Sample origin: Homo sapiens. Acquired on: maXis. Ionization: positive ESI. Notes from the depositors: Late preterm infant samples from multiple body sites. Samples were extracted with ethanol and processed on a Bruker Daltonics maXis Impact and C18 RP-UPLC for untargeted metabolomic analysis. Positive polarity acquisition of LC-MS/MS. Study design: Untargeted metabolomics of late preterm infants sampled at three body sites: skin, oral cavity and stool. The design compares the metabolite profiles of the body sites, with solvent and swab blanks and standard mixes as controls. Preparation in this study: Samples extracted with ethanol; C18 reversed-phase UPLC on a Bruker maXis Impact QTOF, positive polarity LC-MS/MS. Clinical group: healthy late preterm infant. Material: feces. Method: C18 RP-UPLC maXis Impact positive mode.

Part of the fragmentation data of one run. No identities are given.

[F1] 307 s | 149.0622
m/z          rel_int
77.040       29
95.051       32
105.037      100
106.044      4
149.062      16

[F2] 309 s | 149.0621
m/z          rel_int
77.040       26
78.044       3
95.051       29
105.036      100
106.041      5
149.062      13

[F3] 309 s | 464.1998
m/z          rel_int
105.035      12
133.104      4
147.118      3
149.025      29
149.062      100
149.135      3
150.027      3
150.065      7
193.088      7
203.133      3
227.132      4
233.083      4
241.146      3
461.257      3

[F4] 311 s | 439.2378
m/z          rel_int
105.071      7
119.087      7
123.080      7
125.099      10
151.118      7
155.108      6
189.129      6
249.149      7
285.072      9
320.194      9
436.280      58
437.256      33
437.290      28
439.238      100

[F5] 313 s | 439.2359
m/z          rel_int
107.089      5
119.086      5
123.085      5
133.102      5
149.063      9
157.102      5
163.077      5
245.077      5
263.082      5
436.281      53
437.219      6
437.260      20
437.289      16
439.237      100

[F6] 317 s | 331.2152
m/z          rel_int
91.054       4
95.088       4
97.102       8
105.035      33
107.087      4
109.103      4
121.029      12
125.097      15
149.061      100
150.064      13
153.092      5
165.057      19
171.102      5
189.114      4

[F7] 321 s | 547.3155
m/z          rel_int
125.063      12
125.097      30
143.073      15
189.115      31
227.130      33
233.078      14
245.139      39
261.110      20
337.108      100
338.110      25
369.230      11
387.204      15
545.313      13
545.349      26

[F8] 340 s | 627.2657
m/z          rel_int
209.078      9
227.126      23
337.103      6
435.196      9
436.198      7
437.213      7
438.215      10
439.161      6
453.176      6
623.300      7
624.023      9
624.304      100
625.310      30
627.257      12

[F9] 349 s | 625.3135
m/z          rel_int
125.095      1
189.109      3
211.091      9
227.125      6
415.228      2
437.210      29
438.212      8
477.985      2
539.996      5
558.012      2
622.023      41
623.026      12
623.298      1
625.313      100

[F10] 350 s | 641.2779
m/z          rel_int
227.125      57
228.127      9
245.066      9
263.078      24
301.094      10
335.215      9
337.102      7
415.159      12
453.175      80
454.177      15
471.184      35
472.188      10
639.333      8
641.278      100

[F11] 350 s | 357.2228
m/z          rel_int
95.085       5
105.032      57
107.085      10
109.100      5
121.026      100
122.030      6
123.116      5
125.095      12
135.080      6
163.073      53
179.068      72
189.109      7
247.084      10
357.220      5

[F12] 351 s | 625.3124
m/z          rel_int
211.091      4
227.124      4
393.966      3
413.971      3
437.209      12
438.213      3
477.983      6
539.999      14
541.006      3
558.009      5
622.022      100
623.025      21
623.316      3
625.311      42

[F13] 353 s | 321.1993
m/z          rel_int
105.068      21
107.046      18
133.063      38
146.068      12
151.072      71
159.078      16
160.050      14
161.057      76
175.073      15
176.080      100
177.084      30
189.089      21
259.167      41
321.200      66

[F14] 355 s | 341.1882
m/z          rel_int
95.085       10
105.032      89
109.098      7
127.108      4
133.098      4
149.058      6
149.092      4
161.058      4
163.073      100
167.103      4
215.021      5
269.132      4
285.124      7
341.189      39

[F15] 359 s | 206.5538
m/z          rel_int
56.964       7
77.039       15
95.048       23
105.033      100
106.035      11
116.999      11
150.982      12
160.990      13
168.990      5
179.000      46
180.005      5
184.005      5
197.009      94
202.012      4

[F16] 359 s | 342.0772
m/z          rel_int
95.047       6
105.032      100
106.035      8
149.057      64
150.059      6
150.981      20
163.072      9
168.991      10
176.996      5
195.008      12
212.981      22
230.990      6
238.996      21
283.022      23

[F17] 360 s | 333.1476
m/z          rel_int
105.032      30
106.035      3
149.057      100
150.060      11
197.009      3
215.019      5

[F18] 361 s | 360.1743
m/z          rel_int
97.099       12
105.032      25
106.035      6
109.100      7
121.026      14
125.092      8
127.110      19
149.057      100
163.073      19
179.071      6
201.146      44
202.150      7
217.140      24
343.247      12

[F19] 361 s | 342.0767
m/z          rel_int
95.048       5
105.031      100
106.035      8
149.057      66
150.060      6
150.981      20
163.072      7
168.991      8
195.006      11
212.981      16
230.990      7
238.996      21
265.009      5
283.020      19

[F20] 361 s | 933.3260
m/z          rel_int
469.039      9
619.215      100
620.218      36
621.216      11
622.217      2
637.225      11
638.229      4

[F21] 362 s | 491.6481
m/z          rel_int
105.032      39
149.057      60
150.060      6
178.998      3
197.008      7
215.019      11
267.050      6
285.060      8
334.091      100
335.093      12
371.074      12
389.085      9
475.099      28
476.102      8

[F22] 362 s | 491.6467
m/z          rel_int
105.031      41
149.057      64
150.060      7
178.998      4
197.008      7
215.019      12
267.049      6
285.059      10
334.090      100
335.094      13
371.074      13
389.083      10
475.098      30
476.101      9

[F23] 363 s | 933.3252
m/z          rel_int
469.039      9
619.214      100
620.217      36
621.214      12
622.216      2
637.223      11
638.227      4

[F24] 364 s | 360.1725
m/z          rel_int
105.031      32
106.034      3
149.056      100
150.060      12

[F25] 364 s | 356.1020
m/z          rel_int
105.031      47
106.034      3
149.056      100
150.060      5
178.997      6
197.006      6
215.018      12
285.058      4
311.073      5

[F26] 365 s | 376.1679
m/z          rel_int
105.031      20
149.056      100
150.060      10

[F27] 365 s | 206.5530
m/z          rel_int
77.037       21
95.047       18
105.032      100
106.036      9
117.000      7
150.980      18
160.988      21
165.993      6
168.990      6
178.997      46
180.001      7
183.999      6
197.007      52
198.014      6

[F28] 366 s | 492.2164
m/z          rel_int
105.031      45
149.056      64
150.059      7
184.068      19
197.007      6
215.018      11
267.048      7
285.058      10
334.089      100
335.092      10
371.072      13
389.082      11
475.095      27
476.100      7

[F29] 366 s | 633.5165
m/z          rel_int
97.099       3
105.031      4
111.114      3
149.056      100
150.060      10
155.139      3
165.124      3
245.221      7
263.232      10
281.241      18
282.246      5
299.252      16
300.256      3
337.096      7

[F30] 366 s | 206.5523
m/z          rel_int
77.037       6
95.047       15
105.032      100
106.040      7
150.980      16
160.987      18
178.998      34
180.004      6
197.008      99
198.011      7
